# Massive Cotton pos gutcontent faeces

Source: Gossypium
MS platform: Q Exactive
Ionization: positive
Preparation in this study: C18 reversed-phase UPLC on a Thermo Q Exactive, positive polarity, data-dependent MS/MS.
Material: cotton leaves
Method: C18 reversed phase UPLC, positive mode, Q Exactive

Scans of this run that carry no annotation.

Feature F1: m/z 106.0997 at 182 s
[106.1000,999]
[60.0815,599]
[99.0922,449]
[88.0762,155]
[61.0849,89]

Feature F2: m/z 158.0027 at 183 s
[125.0028,999]
[106.9924,757]
[111.9687,445]
[78.9977,173]
[97.0081,172]
[84.9601,98]
[129.9792,93]
[95.9739,85]
[158.0026,72]
[139.9633,51]
[114.1153,51]
[101.1412,39]
[70.9425,39]

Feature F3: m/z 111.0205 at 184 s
[88.0048,999]
[97.0100,198]
[78.9997,76]
[83.0611,67]

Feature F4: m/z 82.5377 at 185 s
[71.0298,999]
[62.0245,305]
[65.0637,32]

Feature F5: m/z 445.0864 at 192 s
[219.0177,999]
[279.0388,936]
[158.9966,852]
[359.0284,710]
[265.0230,592]
[170.9966,378]
[73.0474,318]
[91.0578,276]
[144.9810,216]
[205.0016,190]
[249.0282,176]
[189.0070,162]
[149.0449,154]
[98.9760,147]
[167.0552,140]
[339.0590,127]
[177.0072,113]
[225.0428,100]

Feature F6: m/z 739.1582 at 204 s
[277.0005,999]
[397.0429,375]
[307.0111,230]
[198.9689,126]
[234.9899,104]
[289.0009,95]
[216.9792,72]
[275.9928,65]
[337.0213,61]
[186.9692,52]
[204.9796,50]
[174.9689,49]
[228.9796,38]
[295.0104,37]
[210.9690,37]

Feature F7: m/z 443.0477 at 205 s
[277.0004,999]
[307.0103,201]
[198.9688,197]
[272.0655,193]
[234.9899,135]
[186.9690,133]
[289.0005,112]
[191.0385,81]
[210.9687,78]
[216.9790,74]
[174.9687,65]
[362.0974,43]
[115.1280,37]
[281.0711,35]
[137.0927,34]
[177.9810,33]

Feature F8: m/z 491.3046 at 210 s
[257.1471,999]
[140.0682,668]
[216.1626,105]
[174.9921,43]
[57.9851,37]
[146.9888,36]
[216.1742,35]
[382.8923,33]
[68.0873,31]
[82.0469,31]
[365.3128,31]
[485.8702,31]
[128.8914,30]

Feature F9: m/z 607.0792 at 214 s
[277.0003,999]
[307.0102,266]
[397.0425,213]
[198.9689,187]
[174.9688,144]
[306.9745,113]
[234.9902,109]
[289.0012,109]
[186.9684,104]
[324.9825,69]
[337.0211,60]
[216.9797,58]
[574.8145,57]
[499.4879,57]
[189.8616,54]
[181.1252,51]
[88.8966,46]
[78.0680,45]

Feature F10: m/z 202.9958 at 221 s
[84.9603,999]
[162.0074,993]
[143.9969,849]
[133.9748,174]
[116.0022,95]
[102.9707,92]
[97.9918,89]
[180.0180,76]
[193.0033,35]
[131.9745,35]
[134.0126,31]
[179.9798,31]

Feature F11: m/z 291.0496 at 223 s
[273.0579,999]
[232.0129,962]
[214.0022,770]
[187.0578,442]
[190.9864,360]
[172.9759,309]
[250.0235,282]
[208.9969,273]
[229.0194,272]
[185.0422,219]
[157.0347,165]
[201.0246,135]
[97.9918,134]
[273.0098,133]
[188.0232,130]
[116.0023,128]
[173.0298,116]
[129.0398,105]

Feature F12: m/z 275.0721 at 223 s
[144.0507,999]
[188.0405,807]
[216.0354,764]
[170.0298,526]
[234.0460,385]
[162.0612,355]
[172.0457,308]
[126.0404,240]
[154.0350,128]
[198.0248,76]
[161.9605,57]
[205.9513,52]
[118.0353,49]
[100.0249,47]
[90.9482,46]
[187.9412,44]
[136.0457,39]
[82.0146,36]

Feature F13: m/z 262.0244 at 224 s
[193.0033,999]
[143.9970,949]
[162.0075,787]
[202.9874,448]
[174.9925,369]
[131.9747,238]
[84.9602,227]
[166.9875,218]
[203.0340,195]
[148.9770,161]
[175.0010,113]
[144.0504,107]
[218.0379,107]
[188.0404,104]
[146.9978,92]
[206.0186,81]
[132.9586,80]
[149.9848,74]

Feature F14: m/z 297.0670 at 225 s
[166.0455,999]
[192.0249,330]
[238.0304,107]
[196.0199,62]
[178.0092,61]
[140.0298,59]
[148.0347,56]
[220.0195,49]
[279.2316,43]

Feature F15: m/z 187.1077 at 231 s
[146.0299,999]
[128.0195,305]
[84.0814,176]
[164.0404,167]
[118.0352,148]
[187.1078,144]
[159.0616,88]
[100.0248,86]
[163.9404,79]
[119.9755,75]
[116.9520,42]
[136.0454,41]
[85.0654,36]
[118.9675,33]
[105.9353,32]
[181.9512,31]

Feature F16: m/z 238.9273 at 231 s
[198.0013,999]
[216.0118,317]
[215.9115,240]
[179.9905,206]
[215.9362,133]
[185.9016,131]
[233.9224,128]
[171.9216,103]
[203.9114,92]
[187.9166,52]
[197.9264,40]
[196.9516,38]
[167.0487,35]

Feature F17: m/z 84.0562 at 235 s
[84.0562,999]
[65.0191,53]

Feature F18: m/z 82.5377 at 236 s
[71.0298,999]
[62.0245,348]
[55.0549,48]
[80.9598,46]

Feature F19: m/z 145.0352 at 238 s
[122.0195,999]
[121.9664,302]
[99.1002,157]
[84.9603,154]
[140.0302,79]

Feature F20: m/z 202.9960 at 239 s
[84.9603,999]
[143.9969,826]
[162.0075,771]
[133.9747,532]
[184.9695,170]
[97.9918,105]
[193.0034,94]
[116.0021,87]
[179.9901,86]
[179.9805,85]
[102.9707,74]
[131.0190,63]
[180.0179,62]
[131.9742,60]
[161.9695,60]
[151.9851,54]
[148.9771,49]
[175.0086,42]

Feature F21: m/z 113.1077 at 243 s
[113.1077,999]
[95.0134,58]
[60.0451,28]
[71.0497,24]
[67.0550,22]
[56.8937,18]

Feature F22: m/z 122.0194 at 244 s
[122.0195,999]
[97.0083,80]
[113.8564,60]
[54.0456,57]
[75.9758,54]

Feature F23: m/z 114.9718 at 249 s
[59.0612,999]
[69.0706,575]
[57.0706,545]

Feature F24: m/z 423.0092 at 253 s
[205.0021,999]
[143.0022,892]
[248.9915,876]
[260.9926,769]
[186.9918,645]
[219.9668,452]
[145.9662,449]
[267.0028,436]
[124.9913,403]
[161.0122,334]
[161.9609,293]
[223.0124,290]
[404.9962,267]
[173.9606,259]
[84.9604,242]
[130.0506,231]
[221.1123,222]
[54.9023,209]

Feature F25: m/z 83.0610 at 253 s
[55.0549,999]
[83.0609,251]
[71.0297,61]
[72.0285,38]
[53.0392,34]

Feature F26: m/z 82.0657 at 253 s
[53.0029,999]
[82.0658,220]
[67.9899,205]
[53.9982,198]
[71.0299,167]
[78.0094,92]
[51.9503,69]
[57.0836,67]

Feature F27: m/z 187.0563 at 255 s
[146.0300,999]
[119.9754,520]
[128.0195,356]
[116.9519,217]
[118.9677,190]
[163.9652,151]
[164.0405,147]
[117.9598,123]
[118.0352,116]
[159.0615,98]
[105.0038,93]
[84.9604,91]
[134.9623,81]
[100.0246,81]
[145.9542,71]
[159.0140,70]
[86.9933,68]
[145.0347,58]

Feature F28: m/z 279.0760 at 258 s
[159.9692,999]
[177.9798,517]
[149.0233,311]
[203.9951,253]
[173.0134,236]
[115.9794,153]
[219.0188,106]
[131.9742,96]
[209.9639,88]
[237.9081,81]
[261.0089,78]
[218.8374,64]
[78.9529,48]
[57.0705,47]
[208.0121,45]
[240.7444,45]
[121.8632,42]
[60.9963,41]

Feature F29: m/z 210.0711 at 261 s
[168.0248,999]
[129.0185,603]
[147.0288,385]
[157.0134,318]
[175.0236,296]
[140.0299,267]
[150.0145,233]
[139.0025,140]
[183.9121,106]
[130.9793,101]
[208.0141,88]
[102.9479,86]
[186.9654,80]
[167.9505,70]
[55.9350,67]
[125.0028,66]
[201.9223,58]
[105.9632,52]

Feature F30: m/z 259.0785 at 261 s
[174.9850,999]
[156.9746,181]
[199.9967,178]
[218.0075,157]
[241.0232,99]
[139.9634,70]
[217.0319,60]
[181.0562,58]
[217.0119,58]
[133.9500,46]
[157.9740,42]
[158.9740,30]

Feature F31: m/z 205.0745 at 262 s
[84.9603,999]
[118.9428,186]
[135.9702,158]
[136.9533,141]
[163.0279,122]
[102.9707,101]
[146.0299,88]
[176.9721,79]
[187.0094,61]
[145.0349,53]
[187.0816,51]
[128.9511,48]
[90.9482,48]
[181.9756,40]
[74.9534,32]

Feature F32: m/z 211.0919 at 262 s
[99.0037,999]
[126.9984,710]
[80.9933,121]
[108.9881,118]
[128.0194,78]
[147.0502,40]
[169.0349,35]
[105.0039,35]
[110.0091,33]
[108.9141,33]

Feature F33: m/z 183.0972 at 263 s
[113.9641,999]
[99.0038,827]
[141.9587,376]
[159.9693,269]
[131.9745,203]
[97.9693,175]
[72.9377,106]
[80.9933,76]
[90.9482,41]
[56.9430,39]

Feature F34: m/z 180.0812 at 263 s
[138.0343,999]
[84.9603,804]
[162.0075,554]
[143.9969,536]
[133.9749,360]
[120.0240,112]
[102.9707,88]
[116.0023,80]
[117.9799,77]
[97.9919,69]
[151.9854,68]
[140.0298,64]
[90.9484,57]
[161.9698,42]
[74.9535,38]
[180.0810,35]
[114.9566,32]

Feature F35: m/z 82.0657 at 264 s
[53.0029,999]
[53.9981,193]
[82.0658,153]
[80.0580,112]
[67.9900,102]
[71.0296,97]
[50.9468,55]
[50.0035,54]

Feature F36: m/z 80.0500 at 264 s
[80.0501,999]
[53.0030,384]
[53.9982,109]
[63.0005,49]

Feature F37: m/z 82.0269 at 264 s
[53.0029,999]
[53.9982,179]
[67.9901,121]
[80.0583,87]

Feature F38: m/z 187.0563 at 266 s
[146.0300,999]
[119.9755,494]
[128.0195,311]
[116.9520,228]
[84.9603,213]
[163.9652,189]
[164.0404,173]
[145.0348,168]
[118.9677,145]
[118.0352,120]
[134.9625,92]
[100.0249,91]
[117.9597,84]
[159.0617,64]
[105.0036,63]
[86.9934,53]
[141.9835,51]
[145.9544,47]

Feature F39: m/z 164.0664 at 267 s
[122.0196,999]
[146.0300,526]
[84.9604,138]
[128.0195,123]
[104.0091,84]
[119.9756,76]
[118.9677,56]
[85.9637,45]
[118.0353,44]
[100.0248,44]
[116.9519,44]
[121.9666,33]
[135.9705,32]
[117.9597,30]

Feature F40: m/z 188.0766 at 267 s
[146.0300,999]
[128.0196,612]
[147.0504,291]
[105.0038,242]
[86.9933,225]
[118.0352,198]
[164.0405,148]
[100.0248,120]
[110.0090,101]
[147.0307,88]
[165.0607,81]
[136.0455,78]
[68.9829,43]
[131.9746,39]
[113.9641,36]
[142.0863,36]
[130.9795,32]
[90.9482,30]

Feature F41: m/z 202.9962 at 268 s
[84.9603,999]
[162.0075,715]
[143.9970,678]
[133.9749,521]
[97.9917,91]
[102.9707,89]
[179.9799,79]
[113.9640,76]
[161.9695,66]
[118.9428,65]
[135.9904,63]
[184.9696,62]
[158.9963,49]
[180.0178,47]
[131.9743,46]
[117.9800,45]
[56.9655,41]
[151.9854,40]

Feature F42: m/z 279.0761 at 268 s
[159.9693,999]
[177.9800,475]
[149.0236,259]
[203.9956,238]
[173.0136,174]
[219.0184,106]
[115.9797,76]
[209.9639,76]
[131.9744,73]
[132.9585,50]
[169.9327,42]
[209.0053,42]
[236.9492,39]
[100.9329,37]
[97.1182,37]
[219.9354,35]
[176.9613,34]
[97.9945,34]

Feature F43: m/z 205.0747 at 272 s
[84.9603,999]
[136.9534,233]
[118.9430,225]
[135.9702,140]
[163.0278,130]
[102.9707,116]
[187.0815,83]
[146.0299,73]
[128.9511,61]
[176.9721,59]
[90.9482,58]
[74.9534,54]
[145.0345,51]
[187.0087,35]
[86.9933,35]
[105.0036,34]
[145.0171,33]

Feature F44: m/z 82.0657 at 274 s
[53.0030,999]
[82.0658,180]
[53.9983,153]
[67.9900,148]
[54.9929,58]
[80.0583,58]

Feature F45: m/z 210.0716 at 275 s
[168.0247,999]
[140.0297,334]
[129.0186,302]
[150.0140,281]
[186.9655,179]
[175.0242,173]
[157.0135,171]
[147.0288,150]
[90.9481,145]
[139.0027,114]
[55.9351,107]
[183.9125,102]
[186.9357,97]
[130.9792,94]
[208.0147,93]
[193.0710,85]
[191.9408,75]
[168.9245,69]

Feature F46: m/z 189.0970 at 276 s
[105.0038,999]
[86.9933,690]
[147.0503,514]
[123.0142,158]
[147.0309,136]
[165.0610,134]
[148.0275,112]
[68.9828,92]
[129.0201,86]
[121.9730,66]
[115.0393,43]
[84.9603,43]
[87.9940,42]
[88.9530,41]
[120.9652,38]
[118.9494,33]

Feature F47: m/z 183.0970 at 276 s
[113.9640,999]
[99.0038,706]
[141.9587,344]
[159.9693,245]
[131.9744,189]
[97.9693,181]
[72.9378,122]
[80.9933,76]
[56.9429,42]
[90.9483,39]

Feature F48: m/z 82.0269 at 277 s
[53.0030,999]
[53.9982,253]
[67.9900,90]
[78.0092,72]
[55.0549,44]
[80.0580,41]
[64.0790,37]
[55.9696,36]

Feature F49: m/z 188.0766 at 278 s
[146.0300,999]
[128.0195,669]
[147.0503,377]
[105.0037,309]
[86.9933,306]
[118.0352,145]
[100.0247,135]
[164.0405,131]
[147.0311,110]
[165.0610,110]
[110.0092,105]
[136.0454,55]
[68.9828,50]
[131.9741,43]
[82.0143,37]
[134.0392,31]
[113.9640,31]

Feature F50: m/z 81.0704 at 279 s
[81.0705,999]
[79.0548,710]
[53.0392,107]
[66.0473,23]
[75.0926,23]

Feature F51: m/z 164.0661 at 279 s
[122.0195,999]
[146.0298,430]
[128.0194,140]
[84.9603,124]
[119.9754,107]
[118.9678,80]
[104.0089,58]
[121.9663,54]
[116.9519,50]
[118.0350,46]

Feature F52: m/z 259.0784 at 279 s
[174.9850,999]
[156.9745,135]
[113.9641,133]
[155.0031,124]
[128.9511,124]
[218.0066,104]
[217.0118,83]
[217.0316,75]
[139.9630,64]
[127.9798,54]
[199.9964,54]
[181.0567,48]
[133.9502,48]
[146.9613,45]
[158.9744,44]
[157.9735,42]
[145.9660,38]
[102.9481,36]

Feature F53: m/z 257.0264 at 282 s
[257.0264,999]
[140.0685,120]
[169.0109,65]
[239.0279,65]
[239.0153,56]
[198.0008,54]
[58.0744,50]
[232.9345,50]
[216.8223,50]
[90.9556,50]
[79.0703,49]
[228.9441,48]
[172.9907,48]
[125.8912,45]
[96.1087,44]

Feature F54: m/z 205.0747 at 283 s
[84.9603,999]
[118.9430,334]
[136.9533,232]
[163.0278,151]
[135.9702,148]
[187.0818,116]
[90.9483,103]
[102.9707,95]
[176.9721,89]
[74.9535,63]
[145.0348,58]
[128.9512,56]
[105.0038,55]
[186.9656,42]
[163.9649,41]
[146.0299,40]
[187.0095,36]
[86.9934,35]

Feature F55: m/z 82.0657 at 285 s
[53.0029,999]
[67.9900,156]
[53.9982,156]
[82.0658,105]
[80.0582,91]
[58.0879,46]

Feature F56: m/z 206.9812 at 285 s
[84.9603,999]
[147.0505,655]
[86.9933,406]
[105.0038,370]
[165.0608,199]
[147.0315,98]
[56.9655,97]
[102.9706,91]
[120.0811,91]
[123.0141,54]
[189.0796,53]
[164.9973,53]
[118.9428,52]
[70.9810,50]
[196.9962,45]
[148.0282,45]
[188.9698,42]
[164.9082,38]

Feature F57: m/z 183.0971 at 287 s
[113.9640,999]
[99.0037,601]
[141.9586,386]
[159.9692,250]
[131.9744,234]
[97.9692,182]
[72.9377,112]
[80.9933,56]
[56.9429,37]
[90.9482,31]

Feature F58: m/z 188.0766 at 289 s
[146.0299,999]
[128.0195,812]
[147.0502,486]
[105.0037,395]
[86.9933,342]
[110.0089,181]
[118.0353,178]
[164.0402,134]
[165.0606,119]
[100.0248,114]
[147.0310,101]
[123.0140,82]
[113.9639,78]
[68.9828,74]
[136.0455,54]
[119.9756,35]
[82.0143,32]

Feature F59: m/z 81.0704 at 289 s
[81.0705,999]
[79.0548,696]
[53.0393,115]
[65.0394,24]
[79.0908,21]

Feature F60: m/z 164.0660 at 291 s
[122.0195,999]
[146.0299,363]
[84.9603,133]
[119.9754,109]
[128.0194,99]
[118.9677,96]
[116.9520,74]
[104.0090,64]
[100.0247,52]
[85.9635,41]
[118.0352,38]
[117.9596,37]
